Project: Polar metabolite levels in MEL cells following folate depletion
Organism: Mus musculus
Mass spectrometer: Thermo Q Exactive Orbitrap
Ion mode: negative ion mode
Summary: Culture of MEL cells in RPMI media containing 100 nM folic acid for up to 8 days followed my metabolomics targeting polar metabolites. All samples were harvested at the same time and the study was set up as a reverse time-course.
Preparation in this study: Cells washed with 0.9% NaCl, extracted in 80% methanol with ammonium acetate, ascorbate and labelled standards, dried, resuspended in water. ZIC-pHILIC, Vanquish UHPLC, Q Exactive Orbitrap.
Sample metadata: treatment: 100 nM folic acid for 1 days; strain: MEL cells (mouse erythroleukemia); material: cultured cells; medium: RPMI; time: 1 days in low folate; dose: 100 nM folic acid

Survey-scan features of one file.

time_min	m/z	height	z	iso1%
12.03	138.988	4.8e4	-	-
12.03	160.026	3.3e4	-	-
12.07	275.018	4.9e5	1	7
12.07	247.058	4.7e5	1	11
12.07	270.940	3.2e5	-	-
12.07	287.954	2.8e5	-	-
12.07	209.976	2.5e5	-	-
12.07	366.928	2.0e5	-	-
12.07	289.950	1.3e5	-	-
12.07	348.918	1.1e5	-	-
12.07	269.943	1.0e5	-	-
12.07	229.047	9.6e4	-	-
12.07	262.954	9.4e4	-	-
12.07	290.947	8.2e4	-	-
12.07	125.900	7.7e4	-	-
12.07	110.970	6.4e4	-	-
12.07	211.972	6.1e4	-	-
12.07	314.947	5.4e4	-	-
12.07	101.061	5.3e4	-	-
12.07	673.158	5.2e4	-	-
12.07	144.946	4.3e4	-	-
12.07	392.925	4.1e4	-	-
12.07	197.958	4.1e4	-	-
12.10	204.999	5.3e5	1	9
12.10	96.978	1.8e5	-	-
12.14	518.958	1.9e5	1	24
12.14	526.912	1.7e5	-	-
12.14	417.024	8.8e4	-	-
12.14	264.943	8.4e4	-	-
12.14	542.890	5.8e4	-	-
12.14	505.461	4.3e4	-	-
12.14	512.922	4.2e4	2	53
12.14	93.035	3.7e4	-	-
12.14	270.926	3.6e4	-	-
12.14	248.974	3.3e4	-	-
12.14	173.046	2.7e4	-	-
12.14	505.434	2.5e4	-	-
12.14	515.925	2.3e4	-	-
12.18	78.959	5.0e5	-	-
12.18	520.909	3.6e5	-	-
12.18	493.947	3.5e5	2	39
12.18	323.030	3.4e5	1	14
12.18	421.961	2.8e5	2	44
12.18	392.905	1.5e5	-	-
12.18	174.938	1.4e5	-	-
12.18	259.951	1.3e5	-	-
12.18	258.975	1.2e5	-	-
12.18	376.936	1.2e5	-	-
12.18	240.977	1.0e5	-	-
12.18	359.990	9.7e4	-	-
12.18	299.956	9.2e4	-	-
12.18	304.983	9.1e4	-	-
12.18	306.999	8.8e4	-	-
12.18	398.957	8.7e4	-	-
12.18	501.936	8.3e4	-	-
12.18	429.950	8.2e4	-	-
12.18	158.925	8.0e4	-	-
12.18	380.959	7.0e4	-	-
12.18	535.885	6.9e4	-	-
12.18	522.942	6.6e4	-	-
12.18	500.962	6.0e4	-	-
12.18	194.937	5.7e4	-	-
12.18	144.981	5.2e4	-	-
12.18	542.929	5.2e4	-	-
12.18	586.938	4.3e4	-	-
12.18	564.954	4.1e4	-	-
12.18	151.052	3.5e4	-	-
12.18	185.112	2.7e4	-	-
12.22	290.968	5.3e5	-	-
12.22	259.023	5.3e5	1	6
12.22	252.960	5.0e5	-	-
12.22	302.967	2.3e5	-	-
12.22	169.493	1.7e5	-	-
12.22	414.973	1.6e5	-	-
12.22	678.990	1.5e5	-	-
12.22	200.994	1.4e5	-	-
12.22	191.090	1.3e5	-	-
12.22	844.937	1.1e5	-	-
12.22	264.953	8.0e4	-	-
12.22	335.990	7.4e4	-	-
12.22	432.952	6.3e4	-	-
12.22	138.980	6.3e4	-	-
12.22	362.052	5.7e4	-	-
12.22	241.012	5.6e4	-	-
12.22	464.049	5.5e4	-	-
12.22	822.962	4.7e4	-	-
12.22	436.942	3.8e4	-	-
12.22	244.060	3.4e4	-	-
12.22	84.749	3.2e4	-	-
12.26	436.957	5.4e5	1	9
12.26	191.011	4.6e5	-	-
12.26	196.924	4.3e5	-	-
12.26	191.013	3.7e5	-	-
12.26	85.030	3.6e5	-	-
12.26	415.957	3.6e5	-	-
12.26	98.956	3.1e5	-	-
12.26	216.910	1.4e5	-	-
12.26	458.939	1.3e5	-	-
12.26	437.926	1.2e5	-	-
12.26	125.900	1.1e5	-	-
12.26	152.918	9.8e4	-	-
12.26	246.978	9.1e4	-	-
12.26	195.927	8.6e4	-	-
12.26	196.932	7.5e4	-	-
12.26	374.043	7.0e4	-	-
12.26	360.960	6.3e4	-	-
12.26	166.023	5.9e4	-	-
12.26	176.917	5.9e4	-	-
12.26	168.082	5.5e4	-	-
12.26	136.940	3.7e4	-	-
12.26	521.913	3.5e4	-	-
12.26	123.057	3.3e4	-	-
12.26	130.999	3.1e4	-	-
12.26	163.113	2.8e4	-	-
12.26	176.936	2.4e4	-	-
12.30	87.009	4.3e5	-	-
12.30	118.942	3.3e5	-	-
12.30	231.000	3.1e5	-	-
12.30	217.017	2.7e5	-	-
12.30	375.039	2.7e5	-	-
12.30	391.034	2.3e5	-	-
12.30	213.002	1.9e5	-	-
12.30	154.999	6.5e4	-	-
12.30	390.038	6.1e4	-	-
12.30	310.969	5.6e4	-	-
12.30	114.996	5.4e4	-	-
12.30	72.970	4.6e4	-	-
12.30	97.960	4.1e4	-	-
12.30	145.000	3.4e4	-	-
12.34	191.027	3.0e5	-	-
12.34	138.971	1.3e5	-	-
12.34	105.936	1.0e5	-	-
12.34	191.036	9.6e4	-	-
12.34	134.048	7.7e4	-	-
12.34	228.967	6.0e4	-	-
12.34	252.982	4.7e4	-	-
12.34	250.987	4.3e4	-	-
12.34	235.122	2.9e4	-	-
12.34	528.960	2.6e4	-	-
12.34	126.056	2.6e4	-	-
12.38	371.976	3.2e5	-	-
12.38	183.996	3.0e5	-	-
12.38	98.967	2.5e5	-	-
12.38	205.036	1.1e5	-	-
12.38	252.915	3.5e4	-	-
12.42	450.950	1.8e5	1	21
12.42	191.091	1.3e5	-	-
12.42	115.077	7.4e4	-	-
12.42	421.469	4.7e4	-	-
12.42	265.021	4.0e4	-	-
12.42	462.068	3.7e4	-	-
12.42	504.445	3.5e4	-	-
12.42	233.031	2.3e4	-	-
12.45	110.025	3.0e5	-	-
12.45	191.012	2.3e5	-	-
12.45	365.038	1.3e5	-	-
12.45	264.976	8.8e4	-	-
12.45	230.530	7.0e4	-	-
12.45	191.036	6.8e4	-	-
12.45	281.481	3.9e4	-	-
12.45	73.030	3.6e4	-	-
12.45	173.046	3.1e4	-	-
12.45	191.041	3.1e4	-	-
12.45	261.474	2.7e4	-	-
12.45	235.171	2.7e4	-	-
12.49	252.469	2.5e5	-	-
12.49	301.532	1.8e5	-	-
12.49	260.475	1.7e5	2	18
12.49	390.983	1.3e5	-	-
12.49	190.949	8.5e4	-	-
12.49	521.959	7.7e4	-	-
12.49	537.936	7.6e4	-	-
12.49	519.925	7.0e4	-	-
12.49	374.968	5.9e4	-	-
12.49	339.201	5.7e4	-	-
12.49	322.045	5.3e4	-	-
12.49	137.025	4.2e4	-	-
12.49	110.036	3.6e4	-	-
12.49	240.486	3.6e4	-	-
12.49	157.051	3.2e4	-	-
12.49	266.947	3.0e4	-	-
12.49	302.034	3.0e4	-	-
12.49	104.036	2.3e4	-	-
12.53	191.030	2.2e5	-	-
12.53	525.928	7.9e4	-	-
12.53	199.002	6.9e4	-	-
12.53	626.056	4.2e4	-	-
12.53	147.067	3.2e4	-	-
12.53	221.083	2.6e4	-	-
12.53	185.119	2.5e4	-	-
12.53	130.015	2.3e4	-	-
12.57	399.011	1.9e5	-	-
12.57	96.978	1.8e5	-	-
12.57	312.009	9.0e4	-	-
12.57	541.906	4.5e4	-	-
12.57	187.062	2.8e4	-	-
12.57	146.025	2.5e4	-	-
12.61	87.009	2.8e5	-	-
12.61	319.032	7.9e4	-	-
12.61	118.999	3.2e4	-	-
